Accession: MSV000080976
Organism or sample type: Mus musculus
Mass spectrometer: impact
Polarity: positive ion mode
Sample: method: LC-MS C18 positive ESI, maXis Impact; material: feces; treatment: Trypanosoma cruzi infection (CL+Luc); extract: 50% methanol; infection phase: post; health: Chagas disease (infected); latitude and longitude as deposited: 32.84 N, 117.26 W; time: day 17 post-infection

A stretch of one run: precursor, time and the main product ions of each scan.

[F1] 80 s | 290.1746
[
mz=72.085; I=23
mz=74.066; I=9
mz=84.085; I=11
mz=86.065; I=26
mz=86.101; I=100
mz=96.049; I=11
mz=110.076; I=13
mz=113.074; I=5
mz=120.085; I=8
mz=129.106; I=9
mz=130.060; I=7
mz=130.089; I=11
mz=131.084; I=9
mz=132.085; I=7
mz=132.107; I=12
mz=141.069; I=6
mz=143.122; I=39
mz=159.096; I=16
mz=173.133; I=11
mz=175.126; I=8
mz=185.168; I=13
mz=187.145; I=8
mz=189.127; I=8
mz=204.002; I=8
mz=218.072; I=6
mz=222.012; I=12
mz=240.023; I=7
mz=284.055; I=6
]

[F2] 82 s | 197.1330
[
mz=72.087; I=7
mz=84.086; I=52
mz=85.090; I=7
mz=91.059; I=28
mz=93.073; I=5
mz=103.059; I=53
mz=105.051; I=6
mz=107.052; I=8
mz=110.077; I=9
mz=111.082; I=6
mz=117.062; I=6
mz=119.053; I=8
mz=120.086; I=100
mz=121.088; I=11
mz=129.107; I=9
mz=130.090; I=26
mz=136.080; I=16
mz=137.066; I=16
mz=140.964; I=8
mz=142.073; I=6
mz=147.118; I=10
mz=156.980; I=15
mz=158.974; I=8
mz=159.096; I=9
mz=174.988; I=49
mz=176.985; I=10
mz=179.123; I=4
mz=194.997; I=6
]

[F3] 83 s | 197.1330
[
mz=72.085; I=10
mz=84.086; I=49
mz=91.059; I=12
mz=93.075; I=9
mz=103.060; I=54
mz=105.050; I=14
mz=106.995; I=5
mz=110.075; I=15
mz=117.062; I=4
mz=119.068; I=4
mz=120.085; I=100
mz=121.089; I=13
mz=129.105; I=5
mz=130.091; I=18
mz=131.093; I=4
mz=136.079; I=20
mz=137.064; I=14
mz=138.966; I=5
mz=142.071; I=4
mz=147.119; I=7
mz=156.978; I=18
mz=158.977; I=13
mz=174.987; I=36
mz=176.985; I=18
mz=186.936; I=5
]

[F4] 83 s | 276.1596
[
mz=70.071; I=4
mz=84.049; I=4
mz=84.086; I=11
mz=86.102; I=41
mz=91.057; I=6
mz=110.076; I=13
mz=116.075; I=5
mz=117.070; I=5
mz=119.053; I=11
mz=120.085; I=7
mz=129.109; I=5
mz=130.090; I=9
mz=132.107; I=33
mz=136.080; I=37
mz=143.122; I=20
mz=157.140; I=5
mz=169.938; I=6
mz=189.127; I=7
mz=198.935; I=9
mz=213.928; I=7
mz=216.945; I=11
mz=234.955; I=100
mz=235.954; I=10
mz=236.954; I=8
mz=248.938; I=5
mz=252.966; I=33
mz=253.968; I=5
]

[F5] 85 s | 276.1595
[
mz=69.074; I=4
mz=84.048; I=4
mz=84.087; I=11
mz=86.102; I=37
mz=91.059; I=8
mz=107.054; I=4
mz=110.076; I=7
mz=116.075; I=12
mz=119.053; I=11
mz=120.084; I=4
mz=129.106; I=4
mz=130.091; I=7
mz=132.107; I=19
mz=136.080; I=48
mz=143.121; I=13
mz=147.116; I=5
mz=157.138; I=6
mz=189.126; I=8
mz=198.934; I=5
mz=213.925; I=4
mz=216.944; I=16
mz=234.956; I=100
mz=235.956; I=9
mz=236.953; I=7
mz=252.967; I=19
]

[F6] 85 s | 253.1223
[
mz=84.086; I=7
mz=86.101; I=5
mz=103.060; I=6
mz=110.075; I=10
mz=120.085; I=56
mz=121.088; I=5
mz=129.105; I=6
mz=166.091; I=6
mz=174.990; I=5
mz=198.934; I=7
mz=216.945; I=20
mz=234.955; I=100
mz=236.952; I=4
]

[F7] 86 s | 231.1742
[
mz=69.075; I=11
mz=70.070; I=19
mz=72.086; I=5
mz=74.064; I=7
mz=84.048; I=6
mz=84.086; I=18
mz=86.102; I=100
mz=87.102; I=6
mz=110.076; I=10
mz=117.061; I=4
mz=120.086; I=4
mz=129.106; I=11
mz=130.069; I=12
mz=130.091; I=9
mz=132.085; I=12
mz=147.116; I=4
mz=158.933; I=5
mz=159.096; I=6
mz=170.067; I=8
mz=174.992; I=5
mz=216.945; I=4
]

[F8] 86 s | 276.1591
[
mz=70.070; I=5
mz=84.086; I=8
mz=86.101; I=26
mz=91.059; I=18
mz=107.055; I=4
mz=110.076; I=8
mz=116.075; I=15
mz=117.072; I=7
mz=119.055; I=10
mz=120.085; I=8
mz=129.107; I=7
mz=130.091; I=10
mz=132.106; I=26
mz=136.080; I=51
mz=143.122; I=20
mz=145.066; I=6
mz=164.028; I=4
mz=189.127; I=8
mz=198.935; I=11
mz=199.932; I=4
mz=216.945; I=15
mz=234.955; I=100
mz=235.958; I=10
mz=236.956; I=5
mz=252.966; I=23
]

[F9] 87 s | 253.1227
[
mz=70.071; I=5
mz=84.085; I=9
mz=86.101; I=9
mz=110.076; I=8
mz=120.085; I=68
mz=121.088; I=5
mz=129.108; I=6
mz=130.091; I=7
mz=136.078; I=5
mz=156.081; I=4
mz=166.091; I=11
mz=174.990; I=5
mz=198.935; I=11
mz=216.945; I=13
mz=234.955; I=100
mz=235.955; I=8
mz=236.952; I=11
]

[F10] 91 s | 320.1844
[
mz=70.071; I=15
mz=84.049; I=20
mz=84.085; I=11
mz=86.102; I=61
mz=98.064; I=19
mz=102.059; I=23
mz=110.076; I=24
mz=116.075; I=100
mz=120.085; I=9
mz=124.043; I=9
mz=126.059; I=10
mz=130.094; I=13
mz=132.086; I=13
mz=132.107; I=30
mz=136.081; I=12
mz=141.070; I=21
mz=143.086; I=25
mz=144.085; I=21
mz=159.094; I=30
mz=161.098; I=48
mz=170.063; I=12
mz=175.121; I=9
mz=187.150; I=9
mz=189.088; I=11
mz=197.134; I=14
mz=233.153; I=14
mz=243.140; I=11
mz=258.136; I=9
]

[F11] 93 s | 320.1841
[
mz=70.072; I=11
mz=74.067; I=13
mz=84.088; I=8
mz=86.101; I=34
mz=98.066; I=15
mz=102.059; I=21
mz=110.075; I=10
mz=116.075; I=100
mz=124.043; I=10
mz=126.059; I=9
mz=130.067; I=14
mz=132.086; I=18
mz=132.106; I=32
mz=136.080; I=10
mz=141.072; I=13
mz=141.106; I=8
mz=143.086; I=17
mz=143.120; I=9
mz=144.085; I=20
mz=159.095; I=24
mz=161.097; I=41
mz=169.138; I=11
mz=170.063; I=15
mz=171.080; I=10
mz=173.087; I=8
mz=197.133; I=20
mz=233.152; I=9
mz=267.140; I=8
]

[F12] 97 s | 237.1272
[
mz=84.085; I=16
mz=103.060; I=6
mz=107.055; I=5
mz=110.075; I=6
mz=120.085; I=100
mz=121.090; I=8
mz=129.106; I=5
mz=166.090; I=15
mz=167.920; I=6
mz=183.915; I=5
mz=186.939; I=5
mz=198.935; I=9
mz=201.928; I=4
mz=203.938; I=5
mz=216.946; I=8
mz=234.955; I=61
]

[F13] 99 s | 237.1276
[
mz=84.086; I=6
mz=103.058; I=7
mz=110.074; I=5
mz=120.085; I=100
mz=121.088; I=5
mz=130.092; I=6
mz=166.091; I=11
mz=216.945; I=8
mz=234.956; I=35
]

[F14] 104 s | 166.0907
[
mz=84.965; I=100
mz=91.058; I=9
mz=93.078; I=7
mz=95.053; I=10
mz=102.973; I=11
mz=103.059; I=50
mz=105.049; I=8
mz=120.085; I=59
mz=120.985; I=6
mz=133.987; I=6
mz=142.986; I=9
mz=163.033; I=5
]

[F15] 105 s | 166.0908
[
mz=84.085; I=5
mz=84.965; I=100
mz=102.975; I=11
mz=103.059; I=38
mz=112.970; I=5
mz=120.086; I=91
mz=120.988; I=6
mz=124.978; I=8
mz=133.985; I=14
mz=142.991; I=8
]

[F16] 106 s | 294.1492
[
mz=70.071; I=7
mz=83.066; I=12
mz=84.049; I=27
mz=84.086; I=25
mz=86.102; I=12
mz=107.053; I=15
mz=110.076; I=39
mz=120.085; I=100
mz=121.069; I=7
mz=121.090; I=6
mz=127.102; I=22
mz=129.106; I=14
mz=130.070; I=7
mz=130.090; I=9
mz=148.046; I=10
mz=149.061; I=9
mz=162.057; I=13
mz=165.144; I=6
mz=166.090; I=13
mz=186.098; I=8
mz=187.082; I=6
mz=206.085; I=8
mz=215.123; I=14
mz=231.116; I=13
mz=234.080; I=15
mz=257.142; I=21
mz=275.158; I=18
mz=276.141; I=15
]

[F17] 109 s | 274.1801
[
mz=72.086; I=15
mz=86.102; I=6
mz=110.076; I=10
mz=116.076; I=9
mz=118.091; I=5
mz=120.084; I=7
mz=129.107; I=49
mz=130.109; I=5
mz=198.935; I=10
mz=216.945; I=16
mz=234.955; I=100
mz=235.953; I=6
mz=252.964; I=25
]

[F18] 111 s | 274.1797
[
mz=70.070; I=6
mz=72.085; I=18
mz=84.051; I=5
mz=84.085; I=5
mz=86.101; I=5
mz=110.075; I=8
mz=116.078; I=8
mz=129.107; I=50
mz=153.071; I=4
mz=157.138; I=6
mz=198.937; I=8
mz=216.947; I=13
mz=234.956; I=100
mz=235.956; I=6
mz=252.966; I=31
]

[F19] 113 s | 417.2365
[
mz=72.087; I=12
mz=86.101; I=33
mz=101.075; I=12
mz=110.076; I=19
mz=127.090; I=9
mz=129.107; I=7
mz=143.122; I=22
mz=147.117; I=9
mz=148.064; I=11
mz=155.082; I=7
mz=164.123; I=7
mz=171.117; I=10
mz=173.133; I=100
mz=185.168; I=25
mz=187.075; I=12
mz=187.150; I=25
mz=189.093; I=8
mz=197.134; I=7
mz=200.142; I=12
mz=201.128; I=34
mz=209.144; I=9
mz=213.163; I=7
mz=215.143; I=8
mz=219.138; I=8
mz=245.118; I=14
mz=247.130; I=7
mz=365.869; I=11
mz=368.883; I=8
]

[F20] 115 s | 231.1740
[
mz=69.075; I=5
mz=70.071; I=31
mz=72.086; I=36
mz=84.086; I=13
mz=86.101; I=100
mz=87.105; I=7
mz=103.058; I=5
mz=110.076; I=9
mz=116.075; I=68
mz=117.080; I=7
mz=120.084; I=8
mz=129.106; I=6
mz=132.107; I=5
mz=175.124; I=4
]

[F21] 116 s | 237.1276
[
mz=84.085; I=16
mz=86.101; I=15
mz=91.059; I=5
mz=103.057; I=6
mz=110.076; I=16
mz=113.111; I=5
mz=120.085; I=76
mz=121.089; I=6
mz=129.107; I=6
mz=130.068; I=7
mz=130.090; I=10
mz=131.054; I=4
mz=136.084; I=5
mz=147.117; I=7
mz=167.920; I=7
mz=169.938; I=12
mz=174.988; I=5
mz=175.125; I=5
mz=183.920; I=7
mz=185.934; I=10
mz=198.932; I=7
mz=201.927; I=14
mz=203.941; I=13
mz=204.951; I=6
mz=208.929; I=5
mz=213.929; I=7
mz=216.943; I=15
mz=234.955; I=100
]

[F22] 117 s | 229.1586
[
mz=69.075; I=8
mz=70.071; I=42
mz=72.087; I=25
mz=84.086; I=10
mz=86.101; I=100
mz=110.076; I=12
mz=116.075; I=98
mz=117.077; I=5
mz=120.084; I=5
mz=130.093; I=4
mz=174.988; I=5
mz=175.125; I=10
]

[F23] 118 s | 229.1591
[
mz=69.075; I=6
mz=70.071; I=35
mz=72.086; I=9
mz=84.085; I=5
mz=86.102; I=84
mz=110.075; I=4
mz=116.075; I=100
]

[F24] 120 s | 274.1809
[
mz=70.071; I=5
mz=72.086; I=10
mz=84.086; I=7
mz=86.101; I=26
mz=110.079; I=6
mz=115.091; I=16
mz=116.075; I=11
mz=120.086; I=6
mz=121.033; I=6
mz=129.106; I=30
mz=130.089; I=6
mz=132.106; I=29
mz=143.084; I=4
mz=147.118; I=6
mz=157.138; I=7
mz=198.934; I=9
mz=203.143; I=8
mz=216.946; I=19
mz=234.956; I=100
mz=235.956; I=9
mz=252.966; I=28
]

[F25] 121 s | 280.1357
[
mz=70.071; I=8
mz=84.086; I=7
mz=86.101; I=7
mz=91.059; I=18
mz=107.055; I=5
mz=110.076; I=9
mz=116.074; I=13
mz=117.079; I=5
mz=119.053; I=23
mz=120.085; I=41
mz=129.109; I=9
mz=136.080; I=100
mz=137.081; I=7
mz=147.118; I=5
mz=166.092; I=12
mz=169.936; I=8
mz=203.944; I=5
mz=231.022; I=6
mz=236.955; I=10
mz=254.963; I=4
mz=263.909; I=5
]

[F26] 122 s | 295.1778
[
mz=72.086; I=7
mz=84.049; I=37
mz=84.086; I=12
mz=84.965; I=6
mz=102.060; I=19
mz=107.054; I=37
mz=110.073; I=17
mz=113.075; I=8
mz=114.068; I=16
mz=120.085; I=100
mz=121.033; I=11
mz=121.069; I=6
mz=121.087; I=12
mz=123.086; I=14
mz=129.107; I=14
mz=130.092; I=14
mz=132.089; I=6
mz=136.066; I=11
mz=155.126; I=6
mz=156.084; I=8
mz=161.107; I=6
mz=166.090; I=36
mz=205.048; I=6
mz=231.116; I=10
mz=250.938; I=7
mz=276.997; I=6
mz=277.166; I=7
mz=295.178; I=10
]

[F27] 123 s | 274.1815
[
mz=72.086; I=6
mz=84.087; I=13
mz=86.102; I=18
mz=110.076; I=5
mz=115.090; I=19
mz=116.075; I=8
mz=120.085; I=8
mz=129.107; I=24
mz=130.090; I=8
mz=132.106; I=20
mz=133.109; I=4
mz=143.085; I=5
mz=147.117; I=6
mz=157.142; I=5
mz=198.934; I=8
mz=203.144; I=8
mz=216.945; I=16
mz=234.956; I=100
mz=235.956; I=8
mz=252.966; I=26
]

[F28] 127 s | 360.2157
[
mz=72.087; I=36
mz=84.051; I=10
mz=84.087; I=15
mz=86.040; I=6
mz=86.101; I=100
mz=101.075; I=9
mz=102.058; I=10
mz=110.075; I=7
mz=129.108; I=21
mz=130.056; I=15
mz=130.090; I=8
mz=132.105; I=6
mz=140.075; I=24
mz=143.123; I=18
mz=147.117; I=8
mz=148.064; I=44
mz=150.062; I=6
mz=184.112; I=8
mz=185.092; I=6
mz=185.169; I=51
mz=186.174; I=8
mz=197.133; I=6
mz=213.166; I=9
mz=215.141; I=7
mz=260.108; I=9
mz=261.147; I=32
mz=278.116; I=23
mz=304.096; I=35
]

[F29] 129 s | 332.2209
[
mz=72.086; I=14
mz=84.050; I=6
mz=84.085; I=5
mz=86.102; I=100
mz=102.058; I=5
mz=120.070; I=5
mz=129.107; I=5
mz=130.070; I=6
mz=130.092; I=6
mz=132.084; I=7
mz=132.106; I=6
mz=141.106; I=5
mz=143.123; I=7
mz=155.089; I=6
mz=159.095; I=20
mz=170.065; I=6
mz=185.168; I=35
mz=187.112; I=5
mz=199.184; I=10
mz=219.138; I=7
mz=233.156; I=5
mz=330.035; I=7
]

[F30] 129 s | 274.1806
[
mz=70.070; I=5
mz=72.085; I=6
mz=84.085; I=13
mz=86.102; I=21
mz=110.076; I=12
mz=115.091; I=17
mz=116.076; I=10
mz=120.085; I=5
mz=129.106; I=17
mz=130.069; I=4
mz=130.089; I=7
mz=132.107; I=21
mz=136.079; I=5
mz=143.087; I=6
mz=147.117; I=4
mz=157.138; I=4
mz=159.098; I=5
mz=198.934; I=4
mz=203.143; I=7
mz=216.947; I=13
mz=234.955; I=100
mz=235.959; I=6
mz=252.968; I=30
]
